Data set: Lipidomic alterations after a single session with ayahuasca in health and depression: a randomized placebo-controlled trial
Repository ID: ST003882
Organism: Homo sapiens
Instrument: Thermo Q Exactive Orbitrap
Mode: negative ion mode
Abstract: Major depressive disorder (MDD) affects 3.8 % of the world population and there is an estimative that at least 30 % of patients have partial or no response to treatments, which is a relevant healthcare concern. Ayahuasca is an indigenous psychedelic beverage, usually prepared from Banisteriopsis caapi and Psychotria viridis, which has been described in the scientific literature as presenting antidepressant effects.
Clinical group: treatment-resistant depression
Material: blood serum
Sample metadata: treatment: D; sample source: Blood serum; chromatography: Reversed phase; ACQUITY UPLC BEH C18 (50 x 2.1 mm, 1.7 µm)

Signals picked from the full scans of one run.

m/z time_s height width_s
115.9207 10 6.9e4 10
330.9015 10 6.1e4 8
223.0285 10 5.9e4 14
125.8996 11 1.5e5 8
214.8327 11 1.4e5 25
412.8404 11 1.0e5 13
334.8637 11 1.0e5 17
154.9187 11 6.6e4 6
221.8005 12 1.1e5 34
225.7961 12 1.0e5 5
410.8363 12 6.5e4 10
208.9248 13 2.5e5 14
150.9888 13 9.6e4 44
357.1918 13 7.6e4 22
125.9002 13 1.9e5 11
333.1556 13 8.0e4 8
117.0193 14 9.1e4 15
235.0459 14 6.4e4 7
289.0930 14 6.0e4 8
212.8348 15 1.2e5 24
236.9181 15 1.0e5 14
209.0163 15 7.9e4 16
294.1793 15 7.6e4 6
347.1713 15 6.6e4 4
216.0088 15 6.5e4 9
251.1482 16 8.3e4 9
369.8818 16 6.1e4 4
232.9354 16 1.2e5 7
250.9353 16 1.2e5 17
213.1133 16 7.8e4 20
185.0456 16 5.9e4 7
272.8954 17 1.2e5 14
116.9345 17 8.7e4 15
484.9133 17 7.0e4 3
210.9395 18 2.9e5 10
349.8752 18 1.6e5 21
255.1237 18 8.5e4 12
632.7715 18 7.5e4 7
431.8350 19 3.3e5 25
628.7465 19 3.2e5 24
272.8835 19 2.3e5 21
490.8014 19 1.6e5 9
504.8305 19 1.1e5 17
316.8860 19 1.1e5 10
261.0979 19 6.5e4 9
287.1502 19 6.2e4 7
285.0654 19 5.6e4 17
502.8334 19 2.1e5 17
337.8932 19 1.8e5 17
521.8433 19 1.5e5 19
275.9713 19 1.3e5 13
598.8210 19 1.2e5 16
232.9126 19 1.2e5 16
574.8034 19 8.2e4 6
600.8180 20 1.0e5 19
172.9650 20 1.0e5 24
131.0349 20 1.0e5 12
388.8793 20 9.2e4 11
550.7690 21 3.5e5 22
490.8513 21 3.5e5 15
522.8407 21 2.6e5 20
492.8485 21 1.5e5 18
413.8239 21 1.2e5 14
470.8278 21 1.1e5 27
187.1340 21 1.0e5 52
568.8283 21 8.8e4 18
364.9305 21 6.1e4 5
406.9362 22 2.8e5 22
350.8501 22 1.0e5 30
431.9909 22 8.6e4 14
377.0035 22 8.4e4 17
410.8173 22 7.9e4 20
117.0557 22 7.8e4 23
331.9558 22 7.7e4 9
199.0527 22 7.5e4 57
580.8105 22 6.9e4 9
426.8526 22 3.1e5 20
358.9516 22 2.6e5 22
127.8973 22 1.0e5 32
296.9198 22 9.6e4 20
387.2028 22 9.4e4 14
294.8958 22 8.3e4 15
167.0713 22 7.4e4 12
116.0799 22 6.9e4 7
219.0073 22 6.2e4 6
425.8559 23 1.6e5 18
360.9485 23 1.4e5 23
394.8634 23 1.3e5 17
350.8724 23 1.1e5 19
378.9406 23 1.0e5 17
573.8049 23 9.7e4 31
227.0925 23 8.1e4 27
203.0234 23 7.6e4 8
484.9134 23 7.3e4 12
364.9854 23 7.1e4 17
412.8243 24 3.0e5 13
237.9503 24 2.1e5 24
766.6900 24 9.9e4 17
139.0765 24 7.1e4 6
489.2478 24 7.0e4 18
125.9001 24 1.5e5 14
523.8402 24 9.5e4 13
503.8331 24 7.6e4 3
225.1133 24 7.1e4 9
396.8601 24 7.0e4 7
629.7458 25 2.0e5 20
550.8597 25 1.1e5 25
394.9033 25 1.1e5 9
427.8523 25 9.6e4 14
401.2179 25 8.6e4 82
225.7958 25 8.1e4 12
175.9542 25 7.6e4 4
710.7489 25 7.3e4 14
343.1760 25 7.3e4 6
610.7894 26 1.1e5 24
431.2283 26 7.8e4 24
229.1444 26 7.6e4 65
491.8508 26 7.3e4 16
472.8420 26 8.1e4 15
113.0244 26 7.2e4 21
472.8823 26 7.2e4 12
271.1915 26 6.5e4 9
510.8098 27 2.4e5 20
630.7437 27 1.5e5 29
295.8878 27 1.2e5 27
625.8398 27 9.8e4 14
690.7102 27 9.8e4 13
402.9952 27 7.7e4 9
414.8215 27 7.0e4 13
809.6465 27 6.6e4 7
509.8122 28 2.8e5 26
127.0765 28 7.6e4 29
237.9575 28 6.9e4 16
211.0975 28 6.9e4 5
818.5831 28 6.4e4 58
276.9684 29 9.7e4 27
407.9359 29 7.1e4 9
570.8262 29 6.3e4 10
453.8722 29 8.2e4 9
154.9539 29 5.6e4 5
173.0182 29 5.6e4 20
236.9531 30 3.0e5 20
572.8051 30 2.1e5 30
376.9440 30 2.0e5 14
549.8603 30 1.2e5 7
315.9351 30 1.1e5 18
172.9656 30 1.1e5 24
315.1809 30 5.7e4 7
547.8629 31 2.9e5 12
451.8749 31 2.4e5 14
512.8384 31 1.6e5 33
435.8608 31 1.5e5 25
141.0225 31 8.2e4 6
116.0798 31 7.4e4 50
232.9369 31 7.1e4 4
310.9564 31 6.4e4 29
232.9127 31 6.3e4 8
297.9174 31 6.1e4 9
519.2400 32 1.1e5 25
529.8520 32 8.9e4 16
187.0611 32 8.0e4 13
257.1761 32 6.0e4 18
354.9460 32 6.0e4 12
452.8730 32 1.5e5 20
562.9963 32 6.6e4 8
190.8946 33 1.8e5 17
230.9346 33 1.5e5 13
767.6893 33 6.7e4 13
189.0404 33 6.2e4 7
458.0101 34 1.5e5 14
548.8623 34 7.9e4 12
511.9322 34 6.1e4 10
303.1448 34 6.0e4 13
203.0233 34 5.8e4 14
385.9704 34 2.0e5 15
175.9541 34 7.4e4 37
357.9747 34 7.2e4 16
353.9484 34 6.9e4 15
513.8382 34 6.5e4 15
433.9552 35 1.9e5 15
381.0325 35 1.5e5 28
494.8281 35 1.4e5 32
141.0109 35 1.2e5 6
452.0721 35 9.5e4 18
116.9345 35 5.9e4 26
169.1235 35 5.6e4 9
307.9931 36 2.8e5 21
188.8975 36 2.5e5 18
125.8998 36 1.2e5 9
172.9503 36 1.1e5 29
654.8080 37 1.1e5 29
382.0296 37 1.1e5 18
364.9854 37 7.2e4 11
436.8583 37 1.0e5 29
434.9538 37 6.5e4 7
470.2784 37 6.3e4 8
392.8508 37 6.2e4 28
130.9922 38 2.6e5 12
546.2590 38 1.5e5 15
386.9691 38 5.6e4 7
357.1918 40 7.8e4 30
155.0083 40 5.9e4 7
212.8347 40 6.3e4 22
219.0072 41 6.1e4 9
125.0431 42 1.1e5 92
136.9360 42 8.9e4 72
387.2024 42 6.9e4 22
672.7639 42 6.0e4 11
163.0764 42 5.6e4 16
301.1292 43 6.1e4 34
172.1061 43 5.9e4 13
203.0020 44 9.9e4 4
301.1655 44 6.4e4 23
118.9695 45 2.8e5 6
271.9847 45 1.7e5 4
117.0193 45 8.8e4 21
290.8835 45 8.0e4 21
141.0110 46 3.1e5 8
140.9129 46 1.3e5 10
131.0350 46 8.8e4 24
230.9165 46 8.2e4 10
331.1762 46 6.8e4 29
372.8861 46 6.5e4 32
240.0590 46 5.8e4 15
200.9451 46 3.0e5 39
178.9631 46 1.5e5 47
125.9001 46 1.2e5 21
146.9596 46 1.1e5 7
192.9585 46 8.5e4 7
142.9097 46 8.3e4 20
282.9481 47 1.6e5 13
397.9307 47 1.1e5 30
128.0046 47 8.3e4 46
219.0070 47 6.0e4 4
144.0276 48 2.1e5 4
140.9716 48 2.0e5 5
496.8900 48 1.5e5 35
128.0353 48 9.6e4 4
329.1606 48 9.0e4 31
229.1080 48 7.4e4 135
389.1817 48 6.0e4 13
297.0079 49 1.2e5 42
127.0399 49 8.3e4 7
208.0978 49 5.7e4 15
285.1342 49 5.6e4 10
197.9631 49 2.3e5 55
137.0356 49 1.4e5 4
415.8868 49 1.2e5 21
327.0003 49 8.1e4 7
144.0277 50 2.4e5 45
478.9338 50 2.2e5 33
214.8328 50 8.4e4 15
146.9182 50 6.5e4 13
277.9428 50 6.0e4 7
366.9933 50 5.8e4 16
140.9727 51 2.2e5 7
230.0281 51 1.2e5 52
131.0614 51 7.3e4 28
362.9816 51 6.1e4 15
146.9738 51 6.0e4 13
136.0166 51 5.7e4 35
418.9128 52 2.9e5 33
500.9158 52 1.1e5 25
456.8431 52 6.6e4 44
147.0142 52 6.3e4 7
418.9671 53 2.0e5 37
474.9082 53 1.1e5 35
276.9430 54 3.3e5 51
474.8537 54 2.5e5 95
255.9602 54 2.1e5 83
332.8839 54 1.7e5 10
556.8569 54 1.6e5 31
146.9598 54 1.5e5 14
416.8841 54 7.8e4 31
410.1623 54 7.8e4 9
350.8500 54 6.6e4 27
294.1790 54 6.2e4 32
316.9242 54 1.6e5 87
396.8763 54 1.5e5 42
356.9761 54 1.4e5 30
339.2903 54 8.0e4 61
396.1464 54 8.0e4 8
241.0566 54 6.8e4 27
298.1563 54 5.7e4 4
336.9096 55 3.4e5 40
172.9652 55 1.0e5 25
337.2362 55 7.8e4 19
276.9682 55 6.4e4 7
113.0245 56 7.8e4 8
379.0113 56 6.2e4 6
242.0517 57 3.2e5 4
141.0624 57 2.2e5 21
179.0561 57 2.0e5 5
202.0262 57 6.9e4 5
245.1030 57 6.3e4 49
345.0154 57 8.8e4 24
174.0020 57 6.1e4 7
291.0076 58 1.8e5 33
469.0290 58 1.6e5 15
181.0094 58 1.5e5 24
463.0121 58 1.1e5 20
557.8562 58 7.0e4 14
381.0092 59 2.9e5 38
143.9913 59 2.5e5 76
467.3120 59 1.2e5 21
440.9491 59 1.2e5 24
373.0103 59 1.1e5 12
263.0126 59 1.0e5 17
358.9453 60 2.8e5 35
209.0043 60 1.8e5 41
125.9000 60 9.8e4 10
300.0094 60 8.2e4 29
259.1551 60 6.4e4 35
375.1661 60 6.1e4 44
165.0193 60 5.8e4 7
364.9512 60 5.6e4 17
431.2284 60 6.7e4 47
163.0764 60 6.2e4 13
194.9398 61 1.5e5 44
377.0037 61 5.9e4 20
415.2335 61 5.8e4 14
371.1700 62 7.9e4 25
213.0558 62 6.1e4 8
476.8512 62 5.9e4 9
183.1389 62 5.7e4 10
140.9732 63 2.0e5 3
182.9886 63 7.7e4 13
128.0354 63 6.4e4 12
337.9648 63 6.3e4 27
256.9579 64 1.8e5 44
176.9837 64 9.0e4 21
364.9287 64 7.3e4 21
197.1183 64 6.6e4 36
382.9152 64 6.4e4 35
477.2129 65 2.5e5 4
225.1131 65 8.2e4 39
298.2466 66 6.3e4 6
327.2539 66 5.6e4 21
475.8535 67 7.9e4 49
125.9002 68 9.9e4 9
276.9685 68 5.7e4 6
130.0873 69 1.0e5 12
122.0248 69 7.1e4 73
251.1483 69 7.0e4 34
240.9453 69 9.8e4 61
225.1496 69 5.8e4 34
147.9630 70 1.7e5 405
461.2393 70 6.0e4 15
113.0244 70 5.7e4 7
127.9965 71 1.2e5 29
343.1760 71 5.7e4 39
516.8093 72 7.8e4 35
179.0713 73 9.6e4 7
357.1918 73 6.7e4 41
303.1449 73 5.9e4 27
254.9065 74 1.2e5 47
142.0121 74 8.1e4 10
376.9437 74 6.3e4 53
154.9951 74 6.4e4 7
333.1554 74 5.6e4 7
398.9272 75 6.3e4 30
141.0113 76 3.6e5 13
314.8732 76 1.1e5 44
125.9000 76 1.1e5 12
337.2361 76 6.2e4 14
360.8789 76 6.2e4 7
313.1296 77 5.8e4 8
173.0455 77 7.2e4 70
394.9024 77 6.9e4 24
259.1550 77 6.3e4 26
442.8665 77 5.7e4 40
192.9585 80 6.8e4 25
470.2787 80 5.7e4 4
146.9720 81 1.6e5 172
214.1893 82 5.9e4 13
239.0952 82 5.7e4 7
320.9969 84 2.8e5 16
412.9047 84 1.8e5 19
270.9351 84 1.7e5 25
402.9999 84 1.6e5 14
430.8607 84 1.4e5 23
408.8791 84 1.0e5 13
145.0870 84 9.4e4 21
473.2181 84 7.1e4 4
494.9079 84 7.1e4 27
169.1234 84 6.9e4 69
227.0924 84 6.2e4 69
352.9380 85 1.7e5 17
142.9751 85 1.3e5 17
162.9398 85 1.1e5 15
275.9714 85 7.2e4 14
352.8834 85 7.1e4 21
141.0624 85 1.8e5 12
147.0130 85 7.3e4 52
490.8277 85 7.2e4 8
153.0921 85 7.0e4 46
257.1030 85 5.7e4 25
371.2073 85 5.7e4 7
330.9016 86 2.2e5 21
238.9939 86 1.7e5 14
